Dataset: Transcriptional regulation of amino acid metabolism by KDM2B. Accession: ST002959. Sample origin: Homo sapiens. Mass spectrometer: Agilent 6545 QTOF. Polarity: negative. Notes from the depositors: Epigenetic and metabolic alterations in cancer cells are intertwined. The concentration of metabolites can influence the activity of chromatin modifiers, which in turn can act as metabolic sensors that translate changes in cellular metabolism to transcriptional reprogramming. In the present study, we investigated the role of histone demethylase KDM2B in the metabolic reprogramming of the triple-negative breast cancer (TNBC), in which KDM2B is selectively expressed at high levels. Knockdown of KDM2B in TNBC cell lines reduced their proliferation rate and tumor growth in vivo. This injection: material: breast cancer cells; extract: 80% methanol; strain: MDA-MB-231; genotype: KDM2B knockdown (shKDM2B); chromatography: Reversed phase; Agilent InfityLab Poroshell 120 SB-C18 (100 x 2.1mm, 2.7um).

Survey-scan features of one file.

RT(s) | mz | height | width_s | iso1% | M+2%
833 | 269.0035 | 3.4e4 | 35 | - | -
834 | 360.9909 | 1.2e5 | 19 | - | -
834 | 518.1789 | 8.2e4 | 5 | 41 | -
834 | 187.0425 | 5.6e4 | 30 | - | -
835 | 333.0380 | 6.1e4 | 10 | - | -
835 | 160.9754 | 5.6e4 | 19 | - | -
835 | 327.1641 | 1.7e5 | 10 | 20 | -
835 | 553.0126 | 8.7e4 | 130 | - | -
835 | 337.0093 | 7.1e4 | 5 | - | -
835 | 310.9952 | 3.5e4 | 12 | - | -
836 | 531.0278 | 1.1e5 | 91 | - | -
836 | 645.0187 | 4.8e4 | 62 | - | -
836 | 301.2023 | 4.8e4 | 8 | - | -
836 | 663.0082 | 3.3e4 | 18 | - | -
836 | 431.0326 | 7.4e4 | 6 | - | -
837 | 479.0154 | 9.4e4 | 8 | - | -
837 | 541.0306 | 7.9e4 | 58 | - | -
837 | 348.0601 | 4.4e4 | 89 | - | -
838 | 187.1331 | 1.1e5 | 4 | - | -
838 | 447.0272 | 8.3e4 | 6 | - | -
838 | 539.0350 | 7.9e4 | 98 | - | -
838 | 388.9856 | 7.0e4 | 7 | - | -
838 | 575.0543 | 6.9e4 | 7 | - | -
838 | 631.0426 | 4.3e4 | 6 | - | -
838 | 527.0145 | 9.3e4 | 88 | - | -
838 | 495.0284 | 8.4e4 | 2 | - | -
838 | 615.0491 | 7.2e4 | 16 | - | -
838 | 659.0345 | 4.4e4 | 41 | - | -
838 | 681.0389 | 3.3e4 | 11 | - | -
839 | 162.0187 | 1.1e5 | 6 | - | -
839 | 585.0186 | 8.2e4 | 79 | - | -
839 | 358.0380 | 3.3e4 | 67 | - | -
839 | 336.1459 | 5.1e4 | 4 | - | -
840 | 593.0455 | 8.2e4 | 92 | - | -
840 | 257.1760 | 7.6e4 | 5 | - | -
840 | 571.0409 | 6.3e4 | 19 | - | -
840 | 365.0047 | 5.5e4 | 27 | - | -
840 | 523.0010 | 1.6e5 | 107 | - | -
840 | 565.0123 | 1.4e5 | 4 | 15 | -
840 | 287.2233 | 1.4e5 | 13 | 23 | -
840 | 579.0289 | 1.4e5 | 95 | - | -
840 | 102.9474 | 9.9e4 | 8 | - | -
840 | 557.0247 | 8.6e4 | 140 | 21 | -
840 | 599.0360 | 5.5e4 | 9 | - | -
840 | 314.9883 | 4.9e4 | 20 | - | -
840 | 329.0040 | 4.9e4 | 41 | - | -
840 | 677.0253 | 4.3e4 | 28 | - | -
840 | 538.0209 | 3.4e4 | 61 | - | -
841 | 511.0209 | 1.0e5 | 63 | - | -
841 | 513.0371 | 9.1e4 | 9 | - | -
841 | 507.0274 | 7.5e4 | 33 | 20 | -
841 | 639.0684 | 3.5e4 | 3 | - | -
842 | 533.0417 | 1.5e5 | 96 | - | -
842 | 299.1870 | 9.5e4 | 5 | 22 | -
842 | 206.0499 | 9.0e4 | 37 | - | -
842 | 629.0255 | 8.1e4 | 81 | - | -
842 | 591.0289 | 6.5e4 | 9 | - | -
842 | 613.0095 | 6.0e4 | 15 | - | -
842 | 621.0394 | 5.3e4 | 60 | - | -
842 | 657.0599 | 3.9e4 | 13 | - | -
842 | 569.0241 | 1.9e5 | 88 | - | -
842 | 615.0484 | 9.1e4 | 10 | - | -
843 | 563.0333 | 1.0e5 | 66 | - | -
843 | 479.0334 | 9.4e4 | 5 | - | -
843 | 521.0058 | 9.3e4 | 67 | - | -
843 | 575.0154 | 6.8e4 | 16 | - | -
843 | 567.0077 | 6.6e4 | 3 | - | -
843 | 362.9883 | 5.7e4 | 6 | - | -
843 | 269.1762 | 5.3e4 | 4 | - | -
843 | 287.0395 | 4.5e4 | 3 | - | -
843 | 709.0317 | 4.5e4 | 7 | - | -
845 | 457.0109 | 1.0e5 | 70 | - | -
845 | 535.0226 | 9.0e4 | 79 | - | -
845 | 380.9979 | 7.6e4 | 27 | - | -
845 | 363.0064 | 5.5e4 | 21 | - | -
845 | 647.0558 | 5.0e4 | 5 | - | -
846 | 613.0328 | 5.2e4 | 9 | - | -
846 | 301.0122 | 4.8e4 | 10 | - | -
846 | 417.0168 | 8.4e4 | 5 | 17 | -
846 | 162.9815 | 5.8e4 | 5 | - | -
846 | 251.9689 | 3.3e4 | 5 | - | -
847 | 361.0101 | 6.0e4 | 4 | - | -
847 | 575.0541 | 5.6e4 | 9 | - | -
847 | 611.0347 | 9.1e4 | 110 | 29 | -
847 | 577.0316 | 7.3e4 | 7 | - | -
847 | 163.0388 | 6.2e4 | 11 | - | -
847 | 599.0355 | 5.4e4 | 7 | - | -
847 | 287.0395 | 5.0e4 | 20 | - | -
847 | 607.0215 | 4.8e4 | 15 | - | -
847 | 229.9158 | 3.4e4 | 18 | - | -
848 | 267.1155 | 4.7e4 | 8 | - | -
848 | 265.1420 | 7.7e4 | 4 | - | -
848 | 324.9911 | 4.2e4 | 25 | - | -
848 | 641.0262 | 4.1e4 | 6 | - | -
848 | 269.0049 | 3.4e4 | 16 | - | -
849 | 485.0054 | 1.3e5 | 82 | - | -
849 | 349.0565 | 7.9e4 | 45 | - | -
849 | 381.0174 | 7.1e4 | 4 | - | -
849 | 673.0525 | 3.9e4 | 16 | - | -
850 | 346.1778 | 4.5e4 | 4 | - | -
851 | 595.0425 | 6.5e4 | 10 | - | -
851 | 297.1167 | 2.3e5 | 5 | 17 | -
851 | 424.1191 | 2.2e5 | 4 | 31 | -
851 | 591.0282 | 6.6e4 | 49 | - | -
851 | 356.9986 | 6.3e4 | 52 | - | -
851 | 388.9861 | 6.0e4 | 8 | - | -
851 | 470.1244 | 5.3e4 | 4 | - | -
851 | 639.0283 | 4.0e4 | 11 | - | -
851 | 677.0237 | 4.0e4 | 8 | - | -
851 | 570.0270 | 3.8e4 | 50 | - | -
852 | 355.0000 | 1.0e5 | 10 | - | -
852 | 429.0171 | 6.7e4 | 15 | - | -
852 | 263.1651 | 6.6e4 | 4 | - | -
852 | 623.0358 | 5.3e4 | 35 | - | -
852 | 645.0181 | 3.6e4 | 3 | - | -
852 | 179.0137 | 1.8e5 | 130 | - | -
852 | 513.0182 | 8.3e4 | 4 | - | -
853 | 565.0501 | 1.2e5 | 51 | - | -
853 | 613.0322 | 6.6e4 | 2 | - | -
853 | 647.0143 | 5.9e4 | 9 | - | -
853 | 360.9910 | 5.8e4 | 9 | - | -
853 | 428.9985 | 6.8e4 | 7 | - | -
854 | 449.0241 | 9.4e4 | 8 | - | -
854 | 595.0215 | 6.4e4 | 12 | 24 | -
854 | 103.0230 | 8.1e4 | 6 | - | -
854 | 329.1969 | 4.0e4 | 6 | - | -
854 | 146.0110 | 3.6e4 | 16 | - | -
854 | 641.0444 | 3.4e4 | 8 | - | -
855 | 339.1633 | 1.4e5 | 9 | - | -
855 | 627.0488 | 4.9e4 | 11 | - | -
855 | 535.0213 | 7.5e4 | 11 | - | -
855 | 396.9913 | 5.8e4 | 5 | - | -
855 | 300.9916 | 5.7e4 | 11 | - | -
856 | 327.1641 | 1.4e5 | 17 | - | -
856 | 451.0389 | 1.1e5 | 7 | - | -
856 | 287.2234 | 8.4e4 | 6 | 24 | -
856 | 659.0338 | 4.6e4 | 19 | - | -
856 | 301.1663 | 3.6e4 | 5 | - | -
857 | 597.0180 | 1.3e5 | 96 | 22 | -
857 | 559.0221 | 9.1e4 | 85 | - | -
857 | 377.0044 | 5.2e4 | 2 | - | -
857 | 191.9318 | 4.9e4 | 165 | - | -
857 | 161.0444 | 4.4e4 | 15 | - | -
857 | 286.9963 | 4.2e4 | 8 | - | -
857 | 561.0365 | 1.2e5 | 101 | - | -
857 | 102.9474 | 9.6e4 | 9 | - | -
857 | 513.0182 | 8.8e4 | 4 | - | -
857 | 475.0013 | 6.9e4 | 5 | - | -
857 | 645.0175 | 4.6e4 | 10 | - | -
857 | 292.1558 | 3.5e4 | 3 | - | -
858 | 453.2869 | 1.2e5 | 6 | 26 | -
858 | 392.9979 | 7.2e4 | 43 | - | -
858 | 541.0300 | 7.2e4 | 5 | 27 | -
858 | 163.0388 | 6.2e4 | 10 | - | -
858 | 314.9883 | 3.7e4 | 11 | - | -
859 | 545.0419 | 9.6e4 | 6 | - | -
859 | 416.9981 | 9.4e4 | 25 | - | -
859 | 385.0111 | 5.7e4 | 14 | - | -
859 | 365.0238 | 4.3e4 | 7 | - | -
859 | 238.0370 | 4.2e4 | 117 | - | -
860 | 201.1492 | 2.1e5 | 4 | 13 | -
860 | 427.0018 | 8.2e4 | 37 | - | -
860 | 227.1648 | 5.6e4 | 5 | - | -
860 | 259.1917 | 4.2e4 | 7 | - | -
860 | 673.0315 | 3.6e4 | 5 | - | -
860 | 331.2132 | 3.4e4 | 5 | - | -
860 | 703.0432 | 3.3e4 | 12 | - | -
860 | 555.0075 | 1.5e5 | 96 | 20 | -
860 | 517.0118 | 1.2e5 | 109 | - | -
860 | 605.0044 | 9.5e4 | 71 | 18 | -
860 | 513.0368 | 8.5e4 | 6 | - | -
860 | 289.0733 | 7.5e4 | 54 | - | -
860 | 571.0409 | 6.5e4 | 9 | - | -
860 | 315.0078 | 3.4e4 | 4 | - | -
861 | 601.0304 | 1.6e5 | 72 | - | -
861 | 573.0002 | 9.0e4 | 85 | - | -
861 | 543.0271 | 6.9e4 | 3 | - | -
861 | 160.9756 | 4.6e4 | 15 | - | -
861 | 388.9858 | 4.5e4 | 3 | - | -
861 | 691.0427 | 3.8e4 | 36 | - | -
862 | 395.2445 | 7.5e4 | 4 | 26 | -
862 | 741.0404 | 4.0e4 | 7 | - | -
862 | 301.1218 | 3.8e4 | 7 | - | -
863 | 609.0199 | 5.3e4 | 18 | - | -
863 | 293.0688 | 4.3e4 | 27 | - | -
863 | 699.0292 | 3.7e4 | 5 | - | -
863 | 589.0321 | 6.6e4 | 126 | - | -
863 | 333.0381 | 5.4e4 | 9 | - | -
863 | 362.9885 | 4.0e4 | 6 | - | -
863 | 671.0353 | 3.8e4 | 40 | - | -
863 | 677.0246 | 3.7e4 | 7 | - | -
864 | 583.0414 | 1.5e5 | 99 | - | -
864 | 615.0484 | 1.1e5 | 58 | - | -
864 | 451.0026 | 8.5e4 | 8 | - | -
864 | 513.0182 | 8.3e4 | 7 | - | -
864 | 431.0137 | 8.2e4 | 23 | - | -
864 | 447.1347 | 1.1e5 | 5 | 23 | -
864 | 540.9919 | 7.6e4 | 33 | - | -
864 | 357.2283 | 6.2e4 | 9 | - | -
865 | 361.0101 | 5.6e4 | 10 | - | -
865 | 689.0252 | 3.2e4 | 17 | - | -
865 | 283.1917 | 6.8e4 | 7 | - | -
866 | 103.0231 | 8.6e4 | 3 | - | -
866 | 419.0135 | 7.5e4 | 10 | - | -
866 | 390.2401 | 7.6e4 | 4 | - | -
866 | 395.0134 | 6.9e4 | 9 | - | -
866 | 331.2489 | 3.9e4 | 6 | - | -
867 | 453.2870 | 1.9e5 | 4 | 30 | -
867 | 285.2071 | 1.2e5 | 10 | 18 | -
867 | 291.1602 | 6.8e4 | 4 | - | -
867 | 241.1446 | 5.3e4 | 7 | - | -
867 | 525.0177 | 8.4e4 | 81 | - | -
867 | 229.1810 | 6.7e4 | 4 | - | -
868 | 384.9920 | 5.3e4 | 5 | - | -
868 | 627.0494 | 4.7e4 | 4 | - | -
868 | 300.9916 | 4.5e4 | 6 | - | -
868 | 679.0220 | 7.2e4 | 21 | - | -
868 | 481.0307 | 6.9e4 | 4 | - | -
868 | 617.0262 | 5.9e4 | 81 | - | -
868 | 375.0067 | 5.1e4 | 2 | - | -
868 | 639.0290 | 4.4e4 | 15 | - | -
868 | 213.1494 | 3.7e4 | 6 | - | -
869 | 405.0170 | 1.1e5 | 52 | - | -
869 | 643.0426 | 7.8e4 | 53 | - | -
869 | 539.0154 | 6.5e4 | 9 | - | -
869 | 381.0180 | 5.3e4 | 46 | - | -
869 | 360.9909 | 5.3e4 | 11 | - | -
869 | 571.0013 | 4.8e4 | 4 | - | -
869 | 602.0337 | 3.4e4 | 68 | - | -
869 | 449.0050 | 7.7e4 | 52 | - | -
869 | 459.0088 | 6.3e4 | 6 | - | -
869 | 293.1400 | 5.4e4 | 6 | - | -
869 | 627.0264 | 4.7e4 | 9 | - | -
869 | 681.0391 | 3.5e4 | 24 | - | -
870 | 432.9926 | 6.2e4 | 6 | - | -
871 | 279.0536 | 1.1e5 | 267 | - | -
871 | 647.0141 | 7.1e4 | 13 | - | -
871 | 657.0603 | 4.8e4 | 28 | - | -
871 | 587.0140 | 1.4e5 | 85 | 18 | -
871 | 549.0178 | 1.2e5 | 101 | - | -
871 | 633.0373 | 1.1e5 | 58 | - | -
871 | 351.1818 | 9.2e4 | 5 | 21 | -
871 | 535.0022 | 8.5e4 | 24 | - | -
871 | 465.0180 | 8.0e4 | 9 | - | -
871 | 513.0369 | 7.0e4 | 5 | - | -
871 | 577.0124 | 6.9e4 | 79 | - | -
871 | 301.0123 | 4.6e4 | 33 | - | -
871 | 639.0689 | 4.2e4 | 6 | - | -
872 | 289.0871 | 1.6e5 | 4 | - | -
872 | 407.0784 | 1.4e5 | 5 | 25 | -
872 | 619.0215 | 1.3e5 | 79 | - | -
872 | 599.0156 | 9.3e4 | 71 | - | -
872 | 711.0277 | 7.5e4 | 53 | - | -
872 | 329.1971 | 7.2e4 | 3 | - | -
872 | 389.0052 | 5.7e4 | 39 | - | -
872 | 396.9913 | 4.8e4 | 2 | - | -
872 | 117.0179 | 1.9e5 | 797 | - | -
872 | 433.0109 | 7.6e4 | 30 | - | -
872 | 489.0167 | 7.3e4 | 4 | - | -
872 | 430.9946 | 6.7e4 | 8 | - | -
872 | 689.0631 | 3.5e4 | 4 | - | -
873 | 365.0241 | 4.1e4 | 30 | - | -
874 | 475.0013 | 6.9e4 | 9 | - | -
874 | 229.1440 | 5.2e4 | 6 | - | -
874 | 238.0717 | 4.4e4 | 5 | - | -
874 | 267.0104 | 4.2e4 | 49 | - | -
874 | 146.0111 | 3.4e4 | 18 | - | -
874 | 371.0542 | 4.2e4 | 3 | - | -
874 | 278.0573 | 4.0e4 | 50 | - | -
875 | 455.0974 | 2.0e5 | 3 | 26 | -
875 | 417.0598 | 1.8e5 | 4 | 23 | -
875 | 301.2024 | 1.2e5 | 5 | 14 | -
875 | 411.0900 | 1.1e5 | 3 | 19 | -
875 | 454.1003 | 1.0e5 | 4 | - | -
875 | 529.0111 | 8.9e4 | 39 | 20 | -
875 | 693.0391 | 7.2e4 | 49 | - | -
875 | 607.0207 | 6.1e4 | 47 | - | -
875 | 567.0078 | 1.0e5 | 64 | - | -
875 | 581.0242 | 1.0e5 | 103 | - | -
875 | 495.0078 | 8.5e4 | 55 | - | -
875 | 595.0419 | 8.1e4 | 26 | - | -
875 | 497.0062 | 7.6e4 | 10 | - | -
875 | 613.0318 | 7.4e4 | 64 | - | -
875 | 625.0531 | 6.9e4 | 74 | - | -
875 | 603.0082 | 6.2e4 | 12 | - | -
875 | 635.0146 | 5.5e4 | 62 | - | -
875 | 255.1965 | 5.1e4 | 5 | - | -
875 | 161.0444 | 5.0e4 | 7 | - | -
875 | 641.0258 | 4.7e4 | 36 | - | -
875 | 376.9855 | 4.6e4 | 16 | - | -
875 | 653.0458 | 4.0e4 | 25 | - | -
875 | 238.9947 | 3.4e4 | 37 | - | -
876 | 595.0222 | 5.2e4 | 8 | - | -
876 | 396.9918 | 5.0e4 | 19 | - | -
876 | 394.2960 | 4.8e4 | 4 | - | -
876 | 729.0182 | 3.8e4 | 18 | - | -
876 | 695.0347 | 3.8e4 | 7 | - | -
877 | 502.9950 | 7.2e4 | 10 | - | -
877 | 458.9906 | 5.8e4 | 22 | - | -
877 | 655.0000 | 4.7e4 | 48 | - | -
877 | 667.0219 | 3.9e4 | 75 | - | -
877 | 455.0148 | 1.3e5 | 27 | - | -
877 | 661.0329 | 8.1e4 | 61 | - | -
877 | 501.0001 | 7.7e4 | 5 | - | -
877 | 647.0144 | 7.3e4 | 9 | - | -
877 | 488.9988 | 7.0e4 | 10 | - | -
877 | 459.0090 | 5.4e4 | 5 | - | -
877 | 286.9967 | 4.4e4 | 18 | - | -
877 | 185.0060 | 4.2e4 | 81 | - | -
878 | 464.3030 | 1.1e5 | 4 | 25 | -
878 | 451.0025 | 8.3e4 | 13 | - | -
878 | 497.0246 | 8.3e4 | 10 | - | -
878 | 539.0155 | 6.8e4 | 26 | - | -
878 | 479.0151 | 6.8e4 | 28 | - | -
878 | 315.1819 | 6.4e4 | 5 | - | -
878 | 282.9815 | 6.4e4 | 4 | - | -
878 | 341.1792 | 1.7e5 | 10 | 22 | -
878 | 503.0144 | 7.8e4 | 15 | - | -
878 | 432.9921 | 6.1e4 | 4 | - | -
878 | 284.9974 | 4.4e4 | 4 | - | -
878 | 707.0554 | 4.2e4 | 5 | - | -
878 | 739.0606 | 3.7e4 | 21 | - | -
879 | 411.0075 | 5.7e4 | 26 | - | -
879 | 649.0333 | 5.0e4 | 14 | - | -
879 | 406.9952 | 4.9e4 | 34 | - | -
879 | 437.0037 | 9.0e4 | 7 | - | -
879 | 501.0373 | 8.9e4 | 6 | - | -
879 | 513.0182 | 7.9e4 | 45 | - | -
879 | 545.0057 | 6.9e4 | 6 | - | -
879 | 675.0496 | 6.2e4 | 45 | - | -
879 | 375.0066 | 3.7e4 | 10 | - | -
879 | 343.1587 | 3.4e4 | 4 | - | -
880 | 683.0333 | 7.5e4 | 53 | - | -
880 | 335.0729 | 5.0e4 | 8 | - | -
880 | 439.1195 | 4.1e4 | 3 | - | -
880 | 384.9921 | 4.1e4 | 14 | - | -
880 | 571.0217 | 5.6e4 | 13 | - | -
880 | 721.0307 | 4.0e4 | 9 | - | -
880 | 370.9950 | 3.8e4 | 3 | - | -
880 | 673.0318 | 3.6e4 | 11 | - | -
881 | 464.9990 | 6.1e4 | 2 | - | -
881 | 361.0108 | 4.3e4 | 47 | - | -
881 | 639.0285 | 3.7e4 | 10 | - | -
882 | 313.2392 | 1.1e5 | 13 | 25 | -
882 | 423.2402 | 6.0e4 | 5 | - | -
883 | 679.0214 | 7.2e4 | 21 | - | -
883 | 353.1360 | 6.2e4 | 4 | - | -
883 | 397.1087 | 5.5e4 | 3 | - | -
883 | 657.0600 | 4.2e4 | 17 | - | -
883 | 287.2233 | 1.0e5 | 12 | 22 | -
883 | 651.0289 | 9.7e4 | 71 | - | -
883 | 416.9982 | 7.3e4 | 28 | - | -
883 | 475.0209 | 5.3e4 | 3 | - | -
883 | 160.9754 | 4.7e4 | 16 | - | -
883 | 374.9892 | 4.4e4 | 12 | - | -
883 | 253.0103 | 3.4e4 | 36 | - | -
884 | 465.0180 | 6.8e4 | 38 | - | -
884 | 115.9193 | 3.9e4 | 118 | - | -
884 | 488.9988 | 6.2e4 | 4 | - | -
884 | 371.0151 | 3.8e4 | 3 | - | -
886 | 585.0185 | 6.8e4 | 30 | - | -
886 | 430.9948 | 5.2e4 | 5 | - | -
886 | 681.0170 | 4.5e4 | 7 | - | -
886 | 649.0121 | 3.8e4 | 7 | - | -
886 | 385.0113 | 3.8e4 | 3 | - | -
887 | 287.1217 | 2.6e5 | 6 | - | -
887 | 351.0091 | 6.0e4 | 20 | - | -
887 | 501.0373 | 7.1e4 | 11 | - | -
887 | 437.0038 | 6.9e4 | 5 | - | -
887 | 475.0209 | 5.3e4 | 5 | - | -
887 | 370.9950 | 3.8e4 | 7 | - | -
888 | 162.9815 | 5.9e4 | 4 | - | -
888 | 622.9953 | 3.7e4 | 4 | - | -
888 | 283.1916 | 1.0e5 | 6 | 23 | -
888 | 647.0555 | 6.4e4 | 26 | - | -
888 | 329.1971 | 5.1e4 | 5 | - | -
888 | 725.0446 | 4.1e4 | 44 | - | -
888 | 621.0379 | 4.0e4 | 11 | 30 | 103
889 | 561.0174 | 7.2e4 | 39 | - | -
889 | 521.0045 | 6.3e4 | 36 | - | -
889 | 384.9925 | 3.7e4 | 6 | - | -
889 | 639.0284 | 3.6e4 | 17 | - | -
889 | 357.2287 | 2.2e5 | 8 | 23 | -
889 | 627.0491 | 5.3e4 | 22 | - | -
889 | 395.0134 | 3.9e4 | 12 | - | -
890 | 285.2071 | 9.1e4 | 6 | 19 | -
890 | 146.0112 | 3.7e4 | 8 | - | -
891 | 631.0215 | 6.0e4 | 66 | - | -
891 | 343.2130 | 5.7e4 | 7 | - | -
891 | 645.0387 | 5.6e4 | 55 | - | -
891 | 201.1491 | 4.3e4 | 4 | - | -
891 | 497.0246 | 6.7e4 | 4 | - | -
891 | 697.0497 | 6.6e4 | 65 | - | -
891 | 671.0359 | 4.3e4 | 19 | - | -
892 | 665.0440 | 7.9e4 | 60 | - | -
892 | 541.0122 | 6.0e4 | 6 | - | -
892 | 418.9963 | 5.3e4 | 11 | - | -
892 | 571.0217 | 5.0e4 | 49 | - | -
892 | 300.9916 | 4.0e4 | 4 | - | -
893 | 488.9988 | 5.6e4 | 2 | - | -
